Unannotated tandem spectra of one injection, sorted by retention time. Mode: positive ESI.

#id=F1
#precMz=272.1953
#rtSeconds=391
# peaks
85.101 [19]
159.066 [100]
160.079 [17]
172.077 [59]
173.082 [33]
175.060 [25]
184.078 [47]
185.085 [19]
186.058 [20]
188.073 [31]
200.082 [17]
245.116 [14]
247.136 [12]
270.188 [100]
270.311 [12]

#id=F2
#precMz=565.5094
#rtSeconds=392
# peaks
147.114 [7]
154.131 [10]
163.146 [10]
165.089 [8]
166.164 [6]
167.143 [9]
181.162 [12]
184.056 [6]
215.025 [7]
247.238 [8]
266.065 [19]
266.250 [10]
267.031 [8]
276.975 [9]
285.279 [9]
294.064 [100]
295.067 [22]
298.212 [13]
330.270 [8]
339.085 [10]
453.194 [7]
518.241 [8]

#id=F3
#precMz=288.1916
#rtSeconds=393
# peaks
81.069 [4]
133.056 [4]
146.057 [6]
147.068 [11]
159.066 [6]
170.097 [4]
174.064 [4]
175.062 [74]
176.066 [17]
181.918 [4]
184.081 [7]
186.055 [38]
187.058 [15]
188.073 [37]
189.074 [8]
200.074 [7]
201.077 [5]
202.084 [6]
222.120 [4]
254.159 [4]
286.181 [61]
288.195 [100]

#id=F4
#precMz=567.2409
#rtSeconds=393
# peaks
83.076 [6]
139.113 [4]
149.133 [4]
153.122 [6]
167.149 [4]
195.170 [7]
213.178 [6]
247.245 [14]
248.249 [5]
265.250 [15]
266.059 [5]
266.260 [8]
267.072 [4]
283.278 [4]
294.061 [100]
295.063 [16]
567.243 [30]

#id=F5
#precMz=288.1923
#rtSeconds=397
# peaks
130.065 [5]
146.053 [15]
147.068 [16]
158.060 [7]
159.065 [4]
162.054 [4]
172.078 [14]
174.049 [13]
175.062 [96]
183.070 [5]
186.054 [63]
187.055 [22]
188.066 [33]
196.067 [6]
198.090 [14]
200.071 [28]
202.082 [6]
209.970 [6]
214.082 [6]
228.146 [5]
286.177 [100]

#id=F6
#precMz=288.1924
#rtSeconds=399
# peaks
146.059 [5]
147.068 [6]
172.073 [2]
174.044 [2]
175.062 [49]
176.060 [6]
177.059 [3]
183.081 [3]
184.077 [4]
185.078 [3]
186.053 [53]
187.062 [11]
188.072 [12]
189.079 [7]
198.090 [3]
200.071 [6]
201.074 [3]
202.075 [4]
204.110 [3]
270.186 [2]
286.180 [38]
288.195 [100]

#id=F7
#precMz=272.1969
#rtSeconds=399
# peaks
109.092 [14]
149.942 [14]
159.068 [100]
168.080 [9]
170.056 [17]
172.072 [35]
173.113 [8]
174.078 [9]
175.065 [28]
184.076 [85]
185.085 [45]
186.077 [23]
198.095 [12]
200.105 [11]
259.133 [12]
270.185 [97]

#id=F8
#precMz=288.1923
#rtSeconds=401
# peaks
133.049 [3]
143.076 [3]
147.068 [3]
159.065 [7]
162.056 [6]
174.055 [3]
175.062 [34]
176.071 [3]
177.068 [3]
186.055 [37]
187.054 [5]
188.072 [22]
189.071 [3]
198.090 [5]
199.066 [3]
202.084 [6]
241.140 [3]
244.129 [3]
269.296 [3]
270.182 [3]
286.180 [62]
288.196 [100]

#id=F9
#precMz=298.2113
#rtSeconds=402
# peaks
144.038 [30]
159.070 [96]
160.069 [64]
162.056 [30]
172.076 [100]
172.166 [32]
186.089 [26]
198.119 [46]
200.086 [43]
214.082 [32]
226.119 [35]
296.228 [36]

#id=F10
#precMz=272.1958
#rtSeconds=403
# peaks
116.050 [13]
146.049 [18]
159.067 [80]
168.051 [13]
169.085 [18]
172.074 [48]
173.070 [13]
175.062 [33]
176.060 [16]
184.075 [79]
185.082 [19]
186.090 [31]
187.096 [16]
188.073 [18]
213.104 [13]
229.892 [15]
270.187 [100]
270.316 [16]

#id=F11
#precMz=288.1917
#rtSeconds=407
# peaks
130.058 [6]
146.059 [8]
147.069 [13]
159.065 [6]
162.054 [6]
174.057 [3]
175.061 [61]
176.065 [5]
184.078 [3]
185.080 [3]
186.054 [43]
187.054 [10]
188.069 [20]
189.074 [5]
190.080 [3]
198.087 [7]
199.096 [4]
200.074 [8]
201.079 [7]
202.079 [8]
286.178 [51]
288.195 [100]

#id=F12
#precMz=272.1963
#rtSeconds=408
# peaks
130.066 [5]
146.057 [6]
159.068 [50]
160.071 [13]
172.076 [10]
173.076 [8]
174.078 [6]
175.063 [6]
184.076 [27]
185.086 [15]
186.089 [10]
188.064 [5]
198.125 [4]
199.096 [5]
201.073 [7]
211.126 [5]
270.181 [27]
270.322 [5]
272.199 [100]

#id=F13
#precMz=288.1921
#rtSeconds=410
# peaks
99.055 [3]
146.061 [17]
147.066 [13]
158.057 [3]
159.066 [15]
162.056 [4]
174.054 [8]
175.062 [50]
176.064 [10]
184.077 [6]
186.056 [37]
187.059 [7]
188.070 [21]
189.074 [6]
198.091 [7]
201.076 [8]
202.082 [12]
203.094 [5]
267.218 [3]
286.179 [70]
288.196 [100]

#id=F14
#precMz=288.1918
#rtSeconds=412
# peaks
129.050 [2]
146.059 [11]
147.069 [8]
159.064 [6]
162.054 [3]
175.061 [41]
176.068 [8]
186.055 [32]
187.062 [7]
188.069 [9]
199.060 [3]
200.077 [5]
202.084 [5]
214.100 [3]
214.866 [2]
215.121 [3]
270.175 [2]
286.178 [50]
288.194 [100]

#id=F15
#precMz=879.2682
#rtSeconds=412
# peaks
116.052 [6]
172.113 [23]
471.103 [100]
472.105 [18]
473.102 [34]
474.104 [7]

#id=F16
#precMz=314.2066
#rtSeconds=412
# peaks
120.053 [30]
133.049 [55]
146.057 [77]
148.074 [23]
174.055 [35]
175.066 [100]
176.077 [39]
184.082 [23]
186.055 [37]
187.052 [27]
188.071 [63]
189.071 [23]
190.080 [30]
197.059 [42]
231.121 [39]
312.192 [61]

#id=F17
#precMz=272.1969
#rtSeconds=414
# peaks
129.065 [6]
130.070 [5]
146.095 [3]
159.064 [19]
160.076 [6]
172.076 [15]
173.079 [7]
175.061 [13]
184.072 [13]
185.085 [16]
187.087 [7]
188.073 [3]
198.108 [4]
203.055 [5]
270.183 [48]
272.200 [100]

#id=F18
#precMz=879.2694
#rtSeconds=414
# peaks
116.050 [8]
128.139 [5]
172.113 [19]
471.104 [100]
472.110 [31]
473.103 [36]
474.101 [7]

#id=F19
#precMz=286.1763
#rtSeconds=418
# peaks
145.049 [3]
146.060 [10]
147.064 [8]
159.063 [5]
160.082 [3]
162.054 [3]
171.072 [4]
172.078 [4]
175.061 [47]
176.066 [6]
177.048 [3]
185.081 [3]
186.055 [60]
187.054 [9]
188.069 [18]
189.074 [3]
200.069 [11]
202.081 [5]
203.085 [3]
270.217 [3]
284.193 [3]
286.179 [100]

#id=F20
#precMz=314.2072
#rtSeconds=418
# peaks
107.051 [17]
130.080 [18]
146.055 [23]
147.067 [30]
159.064 [21]
172.074 [39]
173.078 [35]
174.051 [45]
175.061 [87]
176.071 [14]
177.068 [28]
186.055 [24]
188.066 [100]
200.095 [22]
201.079 [14]
210.081 [26]
212.109 [21]
215.090 [22]
253.185 [19]
260.059 [15]
272.180 [18]
312.192 [69]

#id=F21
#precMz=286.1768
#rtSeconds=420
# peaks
144.047 [4]
146.056 [21]
147.063 [14]
159.067 [7]
172.074 [5]
175.063 [48]
176.070 [5]
184.074 [4]
185.087 [6]
186.054 [78]
187.061 [5]
188.068 [28]
189.081 [4]
196.068 [4]
198.093 [4]
199.096 [5]
200.106 [6]
217.068 [4]
230.122 [5]
278.952 [5]
284.204 [4]
286.180 [100]

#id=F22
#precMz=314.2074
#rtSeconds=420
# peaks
130.081 [10]
132.036 [6]
133.042 [8]
146.061 [6]
147.068 [5]
155.066 [6]
159.064 [10]
161.052 [6]
162.065 [11]
172.077 [9]
174.053 [7]
175.063 [42]
176.061 [20]
188.071 [28]
189.080 [9]
198.092 [21]
212.072 [8]
214.082 [7]
216.095 [10]
226.090 [8]
312.201 [13]
314.211 [100]

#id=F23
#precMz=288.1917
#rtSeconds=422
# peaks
132.078 [4]
146.056 [8]
147.076 [9]
159.072 [13]
172.078 [10]
174.054 [6]
175.061 [74]
176.067 [9]
184.054 [5]
186.055 [56]
187.057 [6]
188.072 [25]
189.079 [7]
202.090 [7]
286.180 [100]

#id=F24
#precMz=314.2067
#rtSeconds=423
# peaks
140.012 [9]
146.061 [7]
147.073 [8]
159.076 [6]
174.060 [6]
175.057 [28]
176.070 [6]
184.057 [7]
186.051 [6]
188.070 [22]
190.081 [6]
198.090 [5]
199.060 [5]
201.089 [5]
207.035 [8]
216.111 [5]
228.108 [5]
239.175 [6]
268.199 [8]
270.144 [5]
312.205 [7]
314.210 [100]

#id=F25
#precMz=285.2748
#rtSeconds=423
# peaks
116.972 [6]
129.065 [11]
144.038 [6]
146.058 [34]
147.063 [8]
158.061 [5]
160.070 [6]
162.057 [12]
173.079 [6]
175.063 [100]
176.069 [9]
183.064 [7]
183.798 [5]
184.081 [6]
186.056 [91]
187.056 [9]
188.067 [44]
189.085 [7]
198.090 [10]
200.076 [11]
201.076 [9]
202.078 [15]

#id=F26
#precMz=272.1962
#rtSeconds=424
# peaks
143.068 [11]
146.057 [6]
158.057 [7]
159.068 [100]
160.073 [22]
161.076 [5]
163.056 [10]
168.076 [10]
170.073 [10]
172.078 [32]
173.077 [25]
175.062 [44]
184.078 [45]
185.078 [45]
186.089 [25]
187.090 [9]
188.065 [13]
197.113 [6]
201.080 [7]
202.084 [6]
243.164 [6]
270.185 [64]

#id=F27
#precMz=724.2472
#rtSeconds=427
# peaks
333.029 [5]
345.032 [5]
351.060 [4]
359.049 [7]
360.058 [4]
368.085 [4]
369.076 [5]
399.081 [5]
433.126 [6]
667.200 [13]
668.201 [8]
683.229 [100]
684.233 [29]
685.229 [47]
686.231 [8]
721.351 [10]
722.357 [9]

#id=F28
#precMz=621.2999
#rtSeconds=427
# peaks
143.083 [8]
187.148 [12]
215.147 [9]
223.053 [92]
241.068 [40]
242.062 [14]
243.172 [25]
271.204 [17]
279.113 [55]
280.119 [11]
335.178 [24]
336.173 [11]
397.064 [16]
453.117 [43]
454.129 [21]
465.338 [11]
509.181 [100]
510.189 [26]
511.185 [9]
528.185 [12]
565.242 [19]
619.425 [17]

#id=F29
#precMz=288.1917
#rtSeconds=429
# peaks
130.066 [6]
146.062 [11]
147.070 [4]
158.072 [4]
159.070 [18]
172.076 [8]
173.078 [5]
174.054 [14]
175.061 [71]
176.066 [15]
184.069 [5]
186.056 [54]
187.056 [14]
188.073 [24]
190.071 [5]
196.076 [5]
200.062 [4]
202.084 [8]
214.085 [13]
226.176 [5]
285.333 [5]
286.179 [100]

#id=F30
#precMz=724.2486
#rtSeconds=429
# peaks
242.200 [6]
280.103 [6]
282.112 [6]
349.053 [6]
381.053 [7]
399.096 [7]
415.105 [15]
417.119 [6]
419.082 [7]
435.113 [8]
627.168 [8]
629.162 [8]
667.204 [12]
669.178 [9]
670.195 [6]
683.227 [100]
684.224 [43]
685.229 [36]
686.244 [18]
705.486 [6]
721.349 [8]
722.357 [14]

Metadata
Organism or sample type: Pseudomonas aeruginosa
Instrument: microTOF LC
Study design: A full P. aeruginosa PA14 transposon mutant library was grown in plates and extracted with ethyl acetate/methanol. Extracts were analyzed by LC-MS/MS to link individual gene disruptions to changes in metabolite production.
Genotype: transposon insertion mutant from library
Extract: ethyl acetate/methanol
Strain: PA14
Study: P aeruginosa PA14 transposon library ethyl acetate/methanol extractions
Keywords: proteomics
